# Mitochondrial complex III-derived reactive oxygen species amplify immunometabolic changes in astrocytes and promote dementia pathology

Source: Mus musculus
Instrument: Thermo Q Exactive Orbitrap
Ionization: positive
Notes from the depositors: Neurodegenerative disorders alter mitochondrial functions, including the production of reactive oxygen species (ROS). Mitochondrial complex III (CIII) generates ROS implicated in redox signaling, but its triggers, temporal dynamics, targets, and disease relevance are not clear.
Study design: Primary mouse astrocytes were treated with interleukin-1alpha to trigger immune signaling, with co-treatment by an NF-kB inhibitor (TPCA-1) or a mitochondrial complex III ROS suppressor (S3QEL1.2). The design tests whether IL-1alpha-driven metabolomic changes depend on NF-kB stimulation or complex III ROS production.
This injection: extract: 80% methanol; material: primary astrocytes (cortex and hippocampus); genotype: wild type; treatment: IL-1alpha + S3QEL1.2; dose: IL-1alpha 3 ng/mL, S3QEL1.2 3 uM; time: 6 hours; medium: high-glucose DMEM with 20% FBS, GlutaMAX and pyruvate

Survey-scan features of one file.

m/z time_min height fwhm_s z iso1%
165.051 7.93 6.7e6 29 - -
104.070 8.01 1.2e6 17 1 5
203.139 8.01 6.9e5 12 1 9
148.097 8.03 7.9e5 15 1 7
236.038 8.03 7.6e5 17 - -
72.081 8.20 2.4e6 6 - -
165.051 8.24 1.1e7 66 1 10
206.077 8.24 4.8e6 171 1 8
241.103 8.24 2.1e6 15 1 13
199.001 8.24 1.2e6 7 1 7
225.072 8.24 1.1e6 113 1 10
263.085 8.24 7.6e5 19 1 15
183.061 8.24 5.7e5 215 - -
124.024 8.24 5.2e5 90 1 10
72.081 8.28 4.0e6 7 1 5
159.113 8.30 1.0e6 10 1 6
118.086 8.32 8.2e7 15 1 0
119.089 8.32 4.9e6 15 1 2
136.062 8.32 6.6e5 201 - -
170.092 8.34 5.4e6 14 1 7
124.087 8.34 6.7e5 34 1 7
116.071 8.36 3.6e7 12 1 0
117.074 8.36 1.9e6 9 1 6
123.055 8.36 7.7e5 15 - -
83.060 8.39 3.3e6 13 - -
72.081 8.39 3.3e6 9 - -
104.107 8.47 3.6e6 5 - -
229.154 8.58 6.2e5 15 1 11
104.107 8.66 1.4e7 14 - -
83.060 8.79 4.0e6 19 - -
162.112 8.81 2.4e7 11 1 7
146.117 8.81 3.6e6 10 1 8
160.133 8.81 3.3e6 10 1 8
182.048 8.81 5.3e5 20 1 5
136.076 8.83 2.4e6 6 - -
263.061 8.91 2.2e6 26 1 15
104.107 8.93 1.2e8 10 1 0
105.110 8.93 6.8e6 11 1 2
165.054 8.93 4.1e6 16 - -
384.113 8.93 8.1e5 17 1 24
